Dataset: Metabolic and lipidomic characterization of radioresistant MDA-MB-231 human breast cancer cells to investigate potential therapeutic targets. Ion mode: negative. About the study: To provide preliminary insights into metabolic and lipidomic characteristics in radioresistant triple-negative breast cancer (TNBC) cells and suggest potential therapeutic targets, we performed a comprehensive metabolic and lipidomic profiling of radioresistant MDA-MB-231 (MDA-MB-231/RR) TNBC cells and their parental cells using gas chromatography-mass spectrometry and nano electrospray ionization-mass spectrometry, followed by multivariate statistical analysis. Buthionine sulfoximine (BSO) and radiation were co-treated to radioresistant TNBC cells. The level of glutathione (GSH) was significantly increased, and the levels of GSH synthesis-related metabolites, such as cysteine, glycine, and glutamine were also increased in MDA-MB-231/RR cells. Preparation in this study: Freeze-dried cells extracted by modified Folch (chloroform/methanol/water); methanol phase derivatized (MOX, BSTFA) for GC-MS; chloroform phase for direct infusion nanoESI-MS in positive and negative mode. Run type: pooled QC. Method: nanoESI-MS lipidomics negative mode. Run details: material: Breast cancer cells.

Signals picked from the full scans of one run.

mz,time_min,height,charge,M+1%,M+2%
568.3,0.02,3.8e3,-,-,-
595.1,0.02,4.5e3,-,-,-
561.3,0.02,5.2e3,-,-,-
583.3,0.02,4.6e3,-,-,-
818.7,0.02,3.7e3,-,-,-
536.8,0.03,1.0e4,-,-,-
565.8,0.03,5.1e3,-,-,-
536.5,0.03,5.8e3,-,-,-
538.6,0.03,4.1e3,-,-,-
836.8,0.03,2.9e3,-,-,-
787.7,0.04,6.1e3,-,-,-
563.2,0.04,2.0e4,-,-,-
785.3,0.04,1.1e4,-,-,-
535.4,0.04,7.7e3,-,-,-
585.9,0.04,6.9e3,-,-,-
595.2,0.04,5.0e3,-,-,-
583.7,0.04,5.0e3,-,-,-
810.5,0.04,4.2e3,1,47,-
818.6,0.04,3.7e3,-,-,-
805.4,0.04,3.6e3,-,-,-
783.5,0.04,3.4e3,-,-,-
597.1,0.04,3.0e3,-,-,-
536.1,0.04,6.5e3,-,-,-
511.0,0.04,4.9e3,-,-,-
596.4,0.04,4.9e3,-,-,-
615.6,0.04,4.4e3,-,-,-
550.9,0.04,3.3e3,-,-,-
593.3,0.04,3.2e3,-,-,-
561.0,0.05,7.0e3,-,-,-
747.6,0.05,6.5e3,-,-,-
537.0,0.05,1.1e4,-,-,-
1065.8,0.05,3.0e3,-,-,-
590.5,0.05,2.8e3,-,-,-
788.7,0.05,9.7e3,-,-,-
584.4,0.05,9.3e3,-,-,-
808.6,0.05,5.4e3,-,-,-
630.9,0.05,3.3e3,-,-,-
1067.5,0.05,3.3e3,-,-,-
608.8,0.05,6.6e3,-,-,-
580.1,0.05,4.0e3,-,-,-
614.1,0.05,3.5e3,-,-,-
806.5,0.05,3.5e3,-,-,-
1070.2,0.05,3.0e3,-,-,-
558.8,0.06,7.1e3,-,-,-
587.2,0.06,6.1e3,-,-,-
616.0,0.06,5.6e3,-,-,-
887.5,0.06,5.4e3,-,-,-
805.4,0.06,3.5e3,-,-,-
786.7,0.06,8.5e3,-,-,-
787.7,0.06,7.1e3,-,-,-
777.5,0.06,3.1e3,-,-,-
612.1,0.06,5.0e3,-,-,-
790.4,0.06,4.7e3,-,-,-
640.0,0.06,3.0e3,-,-,-
579.3,0.06,2.9e3,-,-,-
818.4,0.06,4.9e3,1,67,-
578.2,0.06,4.8e3,-,-,-
610.6,0.06,4.7e3,-,-,-
539.3,0.06,4.5e3,-,-,-
550.6,0.06,2.9e3,-,-,-
885.6,0.07,9.0e3,1,51,-
562.5,0.07,8.3e3,-,-,-
747.6,0.07,6.0e3,-,-,-
607.0,0.07,5.2e3,-,-,-
584.3,0.07,9.5e3,-,-,-
784.0,0.07,4.1e3,-,-,-
864.6,0.07,2.9e3,-,-,-
558.8,0.07,6.9e3,-,-,-
534.2,0.07,4.5e3,-,-,-
597.2,0.07,3.2e3,-,-,-
785.2,0.07,5.8e3,-,-,-
807.0,0.08,3.6e3,-,-,-
837.0,0.08,3.1e3,-,-,-
758.5,0.08,2.9e3,-,-,-
759.3,0.08,4.4e3,-,-,-
614.1,0.08,3.6e3,-,-,-
588.2,0.08,3.6e3,-,-,-
644.1,0.08,2.9e3,-,-,-
761.4,0.08,5.9e3,-,-,-
748.5,0.08,5.4e3,-,-,-
785.7,0.08,1.2e4,-,-,-
565.8,0.09,5.8e3,-,-,-
806.0,0.09,3.2e3,-,-,-
562.5,0.09,8.9e3,-,-,-
509.0,0.09,4.7e3,-,-,-
831.9,0.09,3.4e3,-,-,-
633.0,0.09,2.8e3,-,-,-
560.9,0.09,7.3e3,-,-,-
789.5,0.09,5.6e3,-,-,-
613.2,0.09,4.4e3,-,-,-
632.3,0.09,3.5e3,-,-,-
618.0,0.09,3.1e3,-,-,-
594.2,0.09,9.7e3,-,-,-
567.9,0.09,4.0e3,-,-,-
722.5,0.09,3.1e3,-,-,-
785.0,0.09,5.2e3,-,-,-
1040.7,0.09,3.9e3,-,-,-
612.4,0.09,3.8e3,-,-,-
1038.5,0.09,3.0e3,-,-,-
566.3,0.10,7.0e3,-,-,-
774.6,0.10,3.1e3,-,-,-
584.0,0.10,7.6e3,-,-,-
594.9,0.10,3.8e3,-,-,-
614.3,0.10,3.7e3,-,-,-
596.9,0.10,3.1e3,-,-,-
1040.5,0.10,2.9e3,-,-,-
562.6,0.10,1.3e4,-,-,-
886.5,0.10,5.8e3,-,-,-
556.9,0.10,4.1e3,-,-,-
560.3,0.10,3.6e3,-,-,-
585.5,0.10,1.0e4,-,-,-
775.6,0.10,2.8e3,-,-,-
563.0,0.11,1.6e4,-,-,-
563.9,0.11,1.1e4,-,-,-
609.4,0.11,5.9e3,-,-,-
718.5,0.11,3.8e3,-,-,-
806.5,0.11,3.7e3,-,-,-
537.9,0.11,4.0e3,-,-,-
580.3,0.11,3.8e3,-,-,-
719.8,0.11,3.0e3,-,-,-
539.3,0.11,4.7e3,-,-,-
568.4,0.11,4.6e3,-,-,-
593.4,0.11,3.4e3,-,-,-
786.4,0.11,1.0e4,-,-,-
760.6,0.11,7.0e3,-,-,-
589.1,0.11,3.1e3,-,-,-
583.1,0.11,5.3e3,-,-,-
560.4,0.11,4.6e3,-,-,-
578.4,0.11,4.3e3,-,-,-
607.6,0.12,3.5e3,-,-,-
578.9,0.12,2.9e3,-,-,-
562.2,0.12,8.8e3,-,-,-
587.0,0.12,7.9e3,-,-,-
609.7,0.12,4.7e3,-,-,-
538.2,0.12,4.5e3,-,-,-
511.0,0.12,4.5e3,1,44,-
790.4,0.12,4.4e3,-,-,-
557.0,0.12,3.6e3,-,-,-
786.1,0.12,1.4e4,-,-,-
760.2,0.12,8.4e3,-,-,-
596.2,0.12,6.8e3,1,49,-
747.6,0.12,6.5e3,-,-,-
612.0,0.12,6.0e3,-,-,-
590.0,0.12,4.2e3,-,-,-
1067.4,0.12,3.4e3,1,65,-
788.4,0.12,1.0e4,-,-,-
561.0,0.12,7.5e3,-,-,-
807.8,0.12,6.4e3,-,-,-
611.0,0.12,6.3e3,-,-,-
606.0,0.12,3.0e3,-,-,-
565.3,0.13,1.1e4,-,-,-
592.0,0.13,4.3e3,-,-,-
885.7,0.13,7.1e3,1,81,-
596.4,0.13,6.2e3,1,54,-
593.5,0.13,5.7e3,-,-,-
1066.4,0.13,3.0e3,-,-,-
631.0,0.13,3.6e3,-,-,-
633.3,0.13,2.9e3,-,-,-
595.2,0.13,5.5e3,-,-,-
836.5,0.13,3.5e3,-,-,-
861.6,0.13,3.4e3,-,-,-
550.5,0.13,3.0e3,-,-,-
585.1,0.13,1.2e4,-,-,-
787.6,0.13,7.1e3,-,-,-
534.7,0.13,6.9e3,-,-,-
747.6,0.13,6.4e3,-,-,-
616.0,0.13,6.3e3,-,-,-
509.1,0.13,5.2e3,-,-,-
611.7,0.13,4.3e3,-,-,-
566.1,0.14,8.1e3,-,-,-
785.2,0.14,6.1e3,-,-,-
582.4,0.14,5.0e3,-,-,-
784.0,0.14,4.2e3,-,-,-
618.2,0.14,3.5e3,-,-,-
577.1,0.14,3.3e3,-,-,-
537.0,0.14,1.3e4,1,39,-
565.0,0.14,1.2e4,-,-,-
564.1,0.14,1.1e4,-,-,-
784.3,0.14,3.9e3,-,-,-
584.2,0.14,9.3e3,-,-,-
568.1,0.14,5.3e3,-,-,-
558.4,0.14,4.5e3,-,-,-
787.2,0.14,7.4e3,-,-,-
535.3,0.14,7.0e3,-,-,-
818.4,0.14,5.9e3,1,59,-
835.6,0.14,4.3e3,-,-,-
614.1,0.14,3.2e3,-,-,-
788.5,0.15,1.0e4,1,56,27
561.4,0.15,6.5e3,-,-,-
608.2,0.15,5.7e3,-,-,-
538.6,0.15,3.8e3,-,-,-
551.0,0.15,3.4e3,-,-,-
581.9,0.15,3.0e3,-,-,-
557.7,0.15,2.9e3,-,-,-
536.7,0.15,9.7e3,-,-,-
534.1,0.15,3.9e3,-,-,-
606.3,0.15,3.2e3,-,-,-
600.1,0.15,3.1e3,-,-,-
534.7,0.15,7.1e3,-,-,-
594.9,0.15,4.0e3,-,-,-
633.1,0.15,3.1e3,-,-,-
886.6,0.15,4.7e3,-,-,-
613.0,0.15,4.0e3,-,-,-
791.5,0.15,3.1e3,-,-,-
761.1,0.15,5.6e3,-,-,-
718.7,0.15,4.0e3,-,-,-
1068.3,0.15,2.9e3,-,-,-
862.6,0.15,2.9e3,-,-,-
594.2,0.16,9.8e3,-,-,-
585.6,0.16,6.5e3,-,-,-
761.5,0.16,5.6e3,-,-,-
588.8,0.16,3.4e3,-,-,-
549.5,0.16,3.1e3,-,-,-
634.1,0.16,2.9e3,-,-,-
565.4,0.16,8.7e3,-,-,-
582.7,0.16,7.0e3,-,-,-
759.3,0.16,4.5e3,-,-,-
567.6,0.16,3.3e3,-,-,-
550.2,0.16,4.2e3,-,-,-
559.9,0.16,4.1e3,-,-,-
834.6,0.16,3.1e3,-,-,-
748.6,0.16,5.0e3,1,59,-
618.2,0.16,3.2e3,-,-,-
510.0,0.16,3.1e3,-,-,-
833.4,0.16,2.9e3,-,-,-
831.5,0.16,2.9e3,-,-,-
584.7,0.16,1.2e4,-,-,-
565.8,0.16,5.7e3,-,-,-
595.1,0.16,5.3e3,-,-,-
863.5,0.16,4.3e3,1,73,-
509.3,0.16,4.1e3,-,-,-
559.6,0.16,3.3e3,-,-,-
626.1,0.16,3.3e3,-,-,-
833.6,0.16,3.2e3,-,-,-
835.0,0.16,3.1e3,-,-,-
887.6,0.17,6.1e3,1,51,-
718.6,0.17,4.7e3,-,-,-
590.2,0.17,4.4e3,-,-,-
609.9,0.17,4.0e3,-,-,-
580.2,0.17,3.8e3,-,-,-
788.3,0.17,1.2e4,1,49,-
559.0,0.17,6.1e3,-,-,-
835.4,0.17,5.1e3,-,-,-
719.6,0.17,4.4e3,-,-,-
806.9,0.17,4.1e3,-,-,-
766.5,0.17,3.5e3,1,40,-
594.2,0.17,9.8e3,-,-,-
596.4,0.17,4.5e3,-,-,-
581.9,0.17,4.4e3,-,-,-
784.8,0.17,4.0e3,-,-,-
861.5,0.17,3.7e3,-,-,-
591.2,0.17,3.6e3,-,-,-
611.0,0.17,6.4e3,-,-,-
835.7,0.17,5.0e3,-,-,-
508.8,0.17,4.0e3,-,-,-
783.7,0.17,3.6e3,-,-,-
864.7,0.17,3.1e3,-,-,-
615.0,0.18,3.1e3,-,-,-
885.6,0.18,8.6e3,-,-,-
614.0,0.18,3.9e3,-,-,-
597.0,0.18,2.9e3,-,-,-
564.1,0.18,1.1e4,-,-,-
586.8,0.18,7.7e3,-,-,-
578.6,0.18,3.3e3,-,-,-
558.0,0.18,3.1e3,-,-,-
562.4,0.18,1.0e4,-,-,-
537.3,0.18,1.0e4,-,-,-
818.5,0.18,5.3e3,-,-,-
612.8,0.18,4.6e3,-,-,-
576.1,0.18,3.9e3,-,-,-
762.2,0.18,3.1e3,-,-,-
592.0,0.18,5.8e3,-,-,-
610.4,0.18,5.8e3,-,-,-
808.8,0.18,5.0e3,-,-,-
536.4,0.19,9.1e3,-,-,-
561.1,0.19,6.7e3,-,-,-
612.9,0.19,4.6e3,-,-,-
639.9,0.19,3.7e3,1,61,-
1068.5,0.19,3.2e3,-,-,-
562.2,0.19,7.6e3,-,-,-
534.6,0.19,7.0e3,-,-,-
863.6,0.19,5.0e3,-,-,-
718.7,0.19,4.1e3,-,-,-
552.2,0.19,3.4e3,-,-,-
810.5,0.19,3.4e3,-,-,-
758.6,0.19,3.2e3,-,-,-
776.5,0.19,3.0e3,-,-,-
886.5,0.19,4.6e3,-,-,-
587.9,0.19,4.5e3,-,-,-
617.1,0.19,3.2e3,-,-,-
608.2,0.19,5.5e3,-,-,-
509.1,0.19,5.3e3,-,-,-
577.6,0.19,3.8e3,-,-,-
590.1,0.19,4.6e3,-,-,-
819.5,0.19,3.1e3,-,-,-
809.0,0.20,3.4e3,-,-,-
607.5,0.20,3.2e3,-,-,-
790.7,0.20,3.1e3,-,-,-
832.5,0.20,3.0e3,-,-,-
1067.9,0.20,3.1e3,-,-,-
590.4,0.20,2.9e3,-,-,-
535.0,0.20,9.4e3,-,-,-
790.4,0.20,4.7e3,1,55,-
582.4,0.20,4.6e3,-,-,-
576.1,0.20,3.7e3,-,-,-
1065.6,0.20,2.9e3,1,104,-
760.4,0.20,8.1e3,-,-,-
561.8,0.20,6.7e3,-,-,-
539.0,0.20,5.6e3,-,-,-
807.2,0.20,4.4e3,-,-,-
567.1,0.20,4.1e3,-,-,-
534.4,0.20,3.7e3,-,-,-
596.7,0.20,3.4e3,-,-,-
805.5,0.20,2.9e3,-,-,-
564.7,0.21,9.5e3,-,-,-
608.1,0.21,5.9e3,-,-,-
747.7,0.21,5.6e3,-,-,-
835.5,0.21,4.2e3,-,-,-
718.5,0.21,4.0e3,-,-,-
747.2,0.21,3.4e3,-,-,-
577.1,0.21,3.3e3,-,-,-
775.6,0.21,2.9e3,-,-,-
1040.3,0.21,2.9e3,1,99,-
583.6,0.21,5.4e3,-,-,-
611.8,0.21,5.0e3,-,-,-
608.9,0.21,6.3e3,-,-,-
592.1,0.21,5.9e3,1,55,-
748.5,0.21,5.2e3,-,-,-
615.1,0.21,2.9e3,-,-,-
562.7,0.21,1.5e4,-,-,-
818.4,0.21,4.5e3,-,-,-
585.0,0.21,1.3e4,-,-,-
786.4,0.21,1.0e4,-,-,-
610.4,0.21,6.7e3,-,-,-
611.1,0.21,5.6e3,-,-,-
836.5,0.21,3.3e3,-,-,-
888.7,0.21,3.3e3,-,-,-
861.6,0.21,3.2e3,-,-,-
600.0,0.21,3.0e3,-,-,-
1063.8,0.21,2.9e3,-,-,-
577.2,0.21,2.9e3,-,-,-
631.7,0.21,2.8e3,-,-,-
536.5,0.22,6.7e3,-,-,-
558.9,0.22,6.2e3,-,-,-
785.0,0.22,5.3e3,-,-,-
551.1,0.22,3.3e3,-,-,-
889.6,0.22,3.1e3,-,-,-
594.1,0.22,1.0e4,-,-,-
537.3,0.22,9.8e3,-,-,-
885.6,0.22,8.9e3,-,-,-
607.3,0.22,4.3e3,-,-,-
617.2,0.22,3.9e3,-,-,-
508.7,0.22,3.9e3,-,-,-
598.1,0.22,3.0e3,-,-,-
539.3,0.22,4.2e3,-,-,-
558.3,0.22,3.8e3,-,-,-
787.2,0.22,8.5e3,-,-,-
568.3,0.22,5.3e3,-,-,-
863.6,0.22,4.2e3,-,-,-
757.8,0.22,3.4e3,-,-,-
559.3,0.22,6.7e3,-,-,-
593.7,0.22,6.5e3,-,-,-
811.7,0.22,2.9e3,-,-,-
863.5,0.23,5.0e3,-,-,-
719.6,0.23,3.2e3,-,-,-
550.2,0.23,4.1e3,-,-,-
578.5,0.23,3.5e3,-,-,-
600.2,0.23,3.1e3,-,-,-
616.7,0.23,3.0e3,-,-,-
887.3,0.23,3.9e3,-,-,-
805.8,0.23,3.1e3,-,-,-
585.2,0.23,1.2e4,1,58,-
565.0,0.23,1.0e4,-,-,-
539.1,0.23,5.3e3,-,-,-
560.1,0.23,4.4e3,-,-,-
579.1,0.23,3.4e3,-,-,-
606.1,0.23,3.1e3,-,-,-
864.5,0.23,3.0e3,-,-,-
618.1,0.23,3.0e3,-,-,-
567.0,0.24,4.3e3,-,-,-
1041.8,0.24,3.5e3,1,52,-
1039.7,0.24,3.0e3,-,-,-
632.1,0.24,3.0e3,-,-,-
563.1,0.24,1.7e4,-,-,-
807.7,0.24,6.4e3,-,-,-
789.3,0.24,5.8e3,-,-,-
508.9,0.24,3.9e3,-,-,-
561.1,0.24,7.6e3,-,-,-
837.6,0.24,3.1e3,-,-,-
783.4,0.24,2.8e3,-,-,-
566.1,0.24,8.3e3,-,-,-
609.3,0.24,5.5e3,-,-,-
887.7,0.24,5.3e3,-,-,-
757.8,0.24,5.0e3,-,-,-
568.4,0.24,4.8e3,-,-,-
1040.6,0.24,3.3e3,-,-,-
569.1,0.24,2.9e3,-,-,-
587.0,0.24,8.0e3,-,-,-
561.8,0.24,6.9e3,-,-,-
536.0,0.24,6.1e3,-,-,-
